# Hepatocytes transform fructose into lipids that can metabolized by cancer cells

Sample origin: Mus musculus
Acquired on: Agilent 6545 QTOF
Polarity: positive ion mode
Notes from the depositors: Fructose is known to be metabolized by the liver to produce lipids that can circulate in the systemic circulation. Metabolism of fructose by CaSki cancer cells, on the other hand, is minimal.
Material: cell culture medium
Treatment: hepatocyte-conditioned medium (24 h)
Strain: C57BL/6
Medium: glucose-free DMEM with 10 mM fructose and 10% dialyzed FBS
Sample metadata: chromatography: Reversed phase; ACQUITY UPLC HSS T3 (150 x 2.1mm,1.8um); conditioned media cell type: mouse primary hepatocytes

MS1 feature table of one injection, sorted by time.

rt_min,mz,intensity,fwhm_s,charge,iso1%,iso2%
13.79,708.6,3.4e2,11,-,-,-
13.80,848.5,3.8e2,23,-,-,-
13.81,484.4,3.1e2,7,-,-,-
13.85,339.3,4.0e2,8,-,-,-
13.85,419.3,3.7e2,4,-,-,-
13.87,352.4,3.3e2,3,-,-,-
13.87,660.5,3.1e2,9,-,-,-
13.89,440.4,2.6e2,5,-,-,-
13.92,236.9,3.8e2,11,-,-,-
13.93,484.4,3.3e2,19,-,-,-
13.93,892.5,3.2e2,4,-,-,-
13.94,467.4,3.6e2,3,-,-,-
13.96,434.8,4.4e2,5,-,-,-
13.97,374.9,3.3e2,4,-,-,-
14.04,456.8,3.5e2,21,-,-,-
14.06,572.4,3.5e2,18,-,-,-
14.12,748.5,3.6e2,5,-,-,-
14.12,434.9,3.0e2,3,-,-,-
14.13,467.4,4.4e2,4,-,-,-
14.18,842.6,3.9e2,4,-,-,-
14.19,660.7,3.8e2,19,-,-,-
14.21,284.3,4.2e2,43,-,-,-
14.24,660.5,3.2e2,7,-,-,-
14.29,224.9,5.3e2,52,-,-,-
14.29,848.5,4.2e2,76,-,-,-
14.35,616.5,4.0e2,67,-,-,-
14.35,716.4,4.0e2,51,-,-,-
14.39,892.5,3.4e2,28,-,-,-
14.41,660.6,4.2e2,40,-,-,-
14.43,354.9,3.1e2,3,-,-,-
14.49,214.9,3.0e2,9,-,-,-
14.50,682.8,3.8e2,29,-,-,-
14.50,484.4,3.5e2,24,-,-,-
14.50,760.5,3.8e2,53,-,-,-
14.54,704.5,3.4e2,23,-,-,-
14.58,660.5,3.4e2,4,-,-,-
14.59,227.0,2.7e2,3,-,-,-
14.60,572.4,4.1e2,40,-,-,-
14.62,824.6,3.2e2,14,-,-,-
14.63,332.9,3.6e2,3,-,-,-
